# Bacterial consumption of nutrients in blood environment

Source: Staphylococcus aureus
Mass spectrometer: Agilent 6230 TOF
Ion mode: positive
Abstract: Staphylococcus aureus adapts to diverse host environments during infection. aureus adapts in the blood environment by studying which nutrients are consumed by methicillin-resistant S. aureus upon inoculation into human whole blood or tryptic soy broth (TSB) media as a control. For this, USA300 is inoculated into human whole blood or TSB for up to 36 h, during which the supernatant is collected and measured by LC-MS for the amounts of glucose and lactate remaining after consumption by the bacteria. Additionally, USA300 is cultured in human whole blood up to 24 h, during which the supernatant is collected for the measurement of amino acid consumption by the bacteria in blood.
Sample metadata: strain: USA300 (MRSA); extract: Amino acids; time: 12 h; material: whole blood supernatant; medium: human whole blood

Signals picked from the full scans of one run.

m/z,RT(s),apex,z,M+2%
305.164,154,3.8e4,1,-
120.102,155,2.1e5,-,-
158.155,155,7.5e4,1,-
482.319,156,7.7e4,1,-
162.079,157,1.5e5,-,-
153.067,159,1.2e5,1,-
133.092,159,6.5e4,-,-
216.100,159,4.4e4,-,-
199.110,160,5.2e4,-,-
79.021,161,6.6e4,-,-
126.022,163,1.6e5,1,6
251.040,163,8.6e4,-,-
167.051,163,7.2e4,1,-
378.197,164,6.2e4,-,-
148.098,165,7.2e4,-,-
184.066,165,5.4e4,-,-
537.538,168,3.8e4,-,-
134.082,169,4.4e4,-,-
60.045,171,9.7e6,-,-
118.086,171,4.6e6,-,-
101.072,171,1.6e6,-,-
106.086,172,1.1e5,-,-
438.302,173,3.8e4,1,-
482.324,179,1.1e5,1,-
258.221,180,1.5e5,-,-
185.131,180,1.1e5,1,-
502.296,180,7.3e4,1,-
314.288,180,5.3e4,1,-
525.272,180,5.3e4,-,-
480.312,182,9.6e4,1,-
484.260,182,5.3e4,-,-
478.296,187,1.1e5,1,-
454.297,190,8.3e4,1,-
482.277,193,4.1e4,1,-
380.260,199,5.7e4,-,-
314.289,199,4.3e4,1,-
258.221,200,1.4e5,1,-
185.132,200,9.8e4,1,-
207.113,200,6.2e4,-,-
124.086,207,7.0e4,-,-
532.400,208,4.4e4,-,-
188.203,215,4.8e4,-,-
443.339,215,4.7e4,1,10
394.356,217,4.2e4,1,-
383.151,219,2.7e5,-,-
278.215,221,4.4e4,-,-
171.187,223,1.4e5,-,-
399.310,223,5.2e4,-,-
194.120,226,5.3e4,1,-
130.159,228,2.6e6,-,-
384.156,228,6.4e4,-,-
267.082,231,6.5e4,1,-
245.100,231,4.2e4,-,-
527.162,232,6.9e4,1,-
847.551,236,6.2e4,1,16
131.163,237,2.4e5,-,-
183.164,240,3.8e4,-,-
368.245,243,5.7e4,-,-
146.070,244,3.0e5,-,-
164.089,249,4.1e4,-,-
367.242,251,2.2e5,-,-
475.329,254,2.9e5,1,6
806.568,254,1.4e5,1,-
148.044,255,1.9e5,-,-
453.347,255,8.7e4,-,-
189.071,255,5.2e4,-,-
526.435,255,3.9e4,1,-
808.583,259,8.8e4,1,-
527.163,259,5.3e4,1,-
782.570,263,4.7e5,1,-
267.082,263,3.9e4,-,-
804.552,264,1.4e5,1,-
657.324,266,3.2e5,1,-
784.584,267,1.8e5,1,-
756.554,267,3.9e4,1,-
144.983,270,4.3e4,-,-
475.329,272,3.2e5,1,-
453.347,272,1.0e5,1,-
758.571,275,4.9e5,1,-
780.553,278,2.3e5,-,-
106.045,279,1.4e5,-,-
76.076,280,1.6e6,-,-
516.247,280,6.8e4,1,10
180.101,281,2.1e5,-,-
105.042,282,2.5e6,-,-
122.058,282,2.3e6,-,-
81.031,282,8.4e5,-,-
163.086,282,4.4e5,-,-
781.556,282,1.1e5,-,-
471.109,282,4.5e4,-,-
134.118,284,1.1e5,-,-
173.080,284,9.1e4,-,-
415.046,284,4.6e4,-,-
64.016,285,1.4e6,-,-
123.062,285,1.5e5,-,-
313.056,287,3.8e4,-,-
174.041,288,6.8e4,-,-
152.063,289,6.6e4,-,-
77.078,290,6.8e4,-,-
57.020,290,4.9e4,-,-
190.020,290,4.6e4,-,-
139.074,291,5.5e5,1,-
65.019,292,3.9e4,-,-
132.136,294,2.6e5,-,-
426.361,294,1.2e5,1,-
400.345,296,9.1e4,1,-
424.349,296,7.5e4,1,-
537.397,298,9.2e4,1,-
121.016,299,4.8e4,-,-
79.990,300,1.9e5,-,-
138.037,300,5.9e4,-,-
328.144,302,5.1e4,1,-
265.089,303,2.1e5,1,7
97.005,303,1.2e5,-,-
246.127,304,1.3e5,-,-
243.057,304,6.6e4,-,-
796.529,304,6.0e4,1,-
205.100,305,8.3e5,1,-
188.073,305,7.6e4,-,-
263.143,305,6.7e4,-,-
252.113,305,6.7e4,-,-
168.098,305,3.8e4,-,-
166.088,306,3.7e6,1,-
207.115,306,9.6e5,1,-
224.131,306,4.4e5,1,-
120.081,306,1.9e5,-,-
134.045,306,1.2e5,1,-
409.188,306,1.1e5,1,-
810.599,306,5.7e4,1,26
176.093,306,4.0e4,-,-
760.584,307,1.4e5,1,11
786.600,307,8.6e4,1,15
274.277,307,6.7e4,1,-
294.160,308,2.1e5,1,-
316.143,308,3.7e4,-,-
247.148,309,2.2e6,1,-
182.083,309,5.8e5,1,-
701.561,309,1.9e5,1,-
223.110,309,1.4e5,-,-
723.541,309,7.6e4,1,-
240.127,309,6.8e4,1,15
280.145,309,5.0e4,-,-
132.103,310,2.3e6,1,-
150.059,310,8.9e5,1,-
190.146,310,3.5e5,-,-
86.096,310,2.1e5,-,-
148.063,310,1.8e5,-,-
191.087,310,1.1e5,-,-
230.117,310,1.1e5,-,-
689.213,310,6.8e4,1,-
191.146,310,4.5e4,-,-
118.087,311,1.7e6,-,-
159.114,311,5.1e5,1,-
360.207,311,3.5e5,-,-
176.130,311,2.2e5,-,-
72.081,311,2.2e5,-,-
145.098,311,1.2e5,-,-
162.109,311,7.9e4,-,-
138.091,311,6.4e4,-,-
186.223,311,4.9e4,-,-
285.104,311,4.4e4,-,-
114.066,312,9.2e5,1,-
227.128,312,6.0e5,1,-
306.196,312,4.3e5,1,-
104.070,312,3.8e5,-,-
269.129,312,1.3e5,-,-
172.113,312,9.1e4,-,-
382.189,312,6.7e4,-,-
58.065,312,5.5e4,-,-
277.109,312,4.4e4,-,-
158.095,312,4.3e4,-,-
161.096,312,4.2e4,-,-
60.056,313,7.6e5,-,-
245.139,313,1.1e5,-,-
90.055,313,5.8e4,-,-
136.049,314,1.0e6,1,-
249.110,314,9.2e5,1,-
177.077,314,4.3e5,1,-
243.218,314,1.8e5,1,-
152.023,314,1.4e5,-,-
289.051,314,7.1e4,-,-
154.059,314,6.7e4,-,-
265.085,314,4.7e4,-,-
267.123,314,3.8e4,-,-
130.098,315,2.5e5,-,-
243.159,315,2.4e5,1,-
165.140,315,1.0e5,-,-
199.126,315,6.3e4,-,-
214.134,315,4.7e4,-,-
185.110,315,4.5e4,-,-
229.142,315,4.4e4,-,-
224.178,315,3.9e4,-,-
187.158,316,1.3e6,1,-
151.126,316,9.9e4,-,-
183.164,316,3.8e4,-,-
74.096,317,9.9e6,1,-
115.123,317,6.1e5,1,-
132.138,317,2.7e5,1,-
150.129,317,2.3e5,-,-
218.081,317,5.3e4,-,-
102.128,319,2.4e5,1,-
122.092,320,8.2e5,1,-
566.892,325,6.0e4,1,4
146.071,326,2.1e5,1,-
838.839,326,4.9e4,1,-
173.074,328,4.8e4,1,-
702.865,330,5.4e4,-,-
173.032,331,1.7e5,-,-
634.878,331,5.5e4,-,-
906.825,332,4.1e4,1,6
362.930,333,1.0e5,-,-
770.852,333,4.8e4,-,-
430.918,334,8.2e4,1,-
498.905,335,7.1e4,-,-
199.993,338,7.3e4,-,-
614.343,339,7.3e4,1,8
546.356,340,2.5e5,1,6
566.325,340,5.4e4,1,-
60.078,342,3.9e4,-,-
544.340,345,1.6e5,1,-
612.327,345,4.2e4,1,-
60.069,346,4.4e4,-,-
542.325,351,1.9e5,1,-
294.943,351,9.9e4,-,-
610.312,351,5.2e4,1,-
654.299,354,8.3e4,1,-
722.286,354,4.4e4,1,9
518.326,355,8.2e5,1,7
586.312,355,2.3e5,1,6
496.343,355,7.3e4,1,6
226.954,360,2.1e5,-,-
546.356,362,2.6e5,1,6
614.343,363,7.4e4,1,8
566.325,363,5.7e4,1,-
544.340,368,1.8e5,1,-
612.327,368,4.8e4,1,-
158.966,369,1.3e5,-,-
173.073,371,4.9e4,-,-
542.325,375,2.3e5,1,-
610.312,376,6.3e4,1,-
104.107,378,5.2e6,1,-
654.299,379,9.1e4,1,7
496.343,379,8.1e4,1,7
722.285,379,4.6e4,1,8
518.326,380,9.4e5,1,7
586.312,380,2.5e5,1,6
60.073,383,5.3e4,-,-
60.069,387,4.7e4,-,-
90.977,391,3.5e5,-,-
207.064,391,3.7e4,-,-
132.004,392,2.5e5,-,-
190.048,393,1.7e5,1,-
701.496,396,7.4e5,1,10
149.020,396,1.1e5,-,-
769.482,396,8.0e4,1,12
173.076,397,6.5e4,-,-
132.076,400,5.0e4,-,-
701.496,421,8.1e5,1,9
717.469,422,1.4e5,1,18
769.482,422,8.6e4,1,12
60.079,460,3.8e4,-,-
242.930,461,6.7e4,-,-
162.112,467,5.8e4,-,-
141.117,482,8.2e4,1,-
156.046,483,8.1e4,-,-
174.941,487,5.8e4,-,-
81.035,497,1.1e6,-,-
163.090,497,2.6e5,-,-
173.080,497,4.1e4,-,-
162.080,499,5.4e4,-,-
106.954,500,1.5e5,-,-
173.036,500,1.1e5,-,-
164.999,503,5.3e4,-,-
76.080,506,4.4e5,-,-
180.106,506,1.4e5,1,-
99.007,506,9.8e4,-,-
553.373,506,6.8e4,1,20
106.953,507,1.5e5,-,-
155.053,509,1.1e5,-,-
164.997,511,5.2e4,-,-
147.981,514,1.0e5,-,-
81.991,515,1.5e5,-,-
147.982,515,1.1e5,-,-
98.012,515,4.8e4,-,-
176.018,528,5.6e4,1,9
176.015,529,5.4e4,1,10
156.046,530,1.3e5,1,8
391.215,530,4.2e4,1,13
371.249,531,1.6e5,1,-
156.049,531,1.3e5,1,8
118.092,532,5.7e4,-,-
475.333,534,6.9e4,2,-
483.320,535,1.9e5,2,-
484.311,535,5.5e4,-,-
927.660,536,5.7e4,1,18
254.169,543,8.6e5,1,2
106.946,544,1.4e5,-,-
255.164,544,1.4e5,1,-
367.238,544,1.1e5,-,-
189.050,544,5.1e4,-,-
353.222,544,3.7e4,-,-
229.160,545,5.4e4,-,-
190.910,547,5.7e4,-,-
229.153,547,5.7e4,-,-
190.920,551,5.6e4,-,-
122.930,556,2.5e5,-,-
943.634,557,1.1e5,1,24
491.309,558,3.3e5,2,-
533.292,558,5.4e4,2,-
525.303,558,4.4e4,2,-
206.884,560,3.7e4,-,-
130.155,563,1.4e6,1,-
106.946,563,1.1e5,-,-
141.110,563,6.4e4,-,-
98.012,564,7.9e4,-,-
99.007,565,1.7e5,-,-
162.119,565,1.2e5,-,-
200.077,565,5.1e4,1,9
415.288,565,4.6e4,1,-
124.929,565,3.7e4,-,-
97.001,566,2.2e6,-,-
162.108,566,1.1e5,-,-
200.066,566,5.2e4,1,8
140.027,566,4.6e4,-,-
415.277,566,4.4e4,1,-
79.993,567,3.2e6,1,-
97.009,567,2.2e6,-,-
235.130,568,6.5e4,1,-
140.035,568,4.7e4,-,-
139.042,568,4.0e4,-,-
79.986,569,3.3e6,-,-
147.974,569,8.3e4,-,-
171.183,569,3.9e4,1,-
139.031,569,3.9e4,-,-
81.991,571,2.5e5,-,-
399.128,571,1.3e5,-,-
254.160,572,7.8e5,1,-
273.074,572,1.8e5,1,10
399.121,572,1.3e5,-,-
98.004,572,8.1e4,-,-
235.118,572,7.0e4,-,-
155.053,573,1.9e5,-,-
273.086,573,1.7e5,-,-
189.058,573,5.2e4,-,-
74.093,575,4.8e6,-,-
138.028,575,6.1e5,-,-
121.011,575,4.3e5,-,-
81.984,575,2.5e5,1,-
101.067,575,2.3e5,-,-
155.044,575,1.9e5,-,-
80.989,575,9.2e4,-,-
189.050,575,5.5e4,-,-
162.085,577,5.7e4,-,-
75.096,578,2.4e5,-,-
115.119,578,1.3e5,-,-
553.369,578,3.9e4,1,-
121.019,580,4.2e5,-,-
138.037,582,6.0e5,-,-
241.038,599,1.8e5,1,11
241.036,624,3.3e5,1,10
121.020,629,2.7e5,-,-
81.992,632,1.4e5,-,-
155.054,632,1.2e5,-,-
87.096,632,4.1e4,-,-
102.132,635,1.5e5,-,-
132.144,635,9.0e4,-,-
147.983,635,4.6e4,-,-
235.125,639,1.1e5,1,-
273.081,640,1.4e5,1,9
257.107,640,1.0e5,1,-
74.099,642,5.5e6,-,-
115.125,642,1.8e5,-,-
255.054,647,5.4e4,-,-
130.166,648,1.5e6,-,-
255.058,648,5.7e4,-,-
226.165,648,5.4e4,-,-
171.193,648,4.8e4,-,-
226.161,649,5.5e4,1,-
147.983,651,4.9e4,-,-
98.013,651,4.8e4,-,-
173.037,651,4.5e4,1,-
90.981,654,8.9e4,-,-
102.128,660,1.7e5,-,-
207.210,667,1.3e5,1,-
243.187,667,7.9e4,1,33
321.204,667,4.3e4,-,-
104.109,668,1.9e7,1,-
60.080,668,2.0e5,1,-
58.067,668,4.8e4,-,-
152.120,672,4.9e4,-,-
230.191,678,8.2e5,1,1
230.194,679,8.6e5,1,1
149.133,679,1.4e5,-,-
296.075,679,1.1e5,1,10
280.099,679,6.9e4,-,-
231.194,680,1.1e5,1,-
296.072,680,1.1e5,1,11
258.115,680,4.4e4,-,-
138.038,682,3.6e5,-,-
94.067,682,1.0e5,-,-
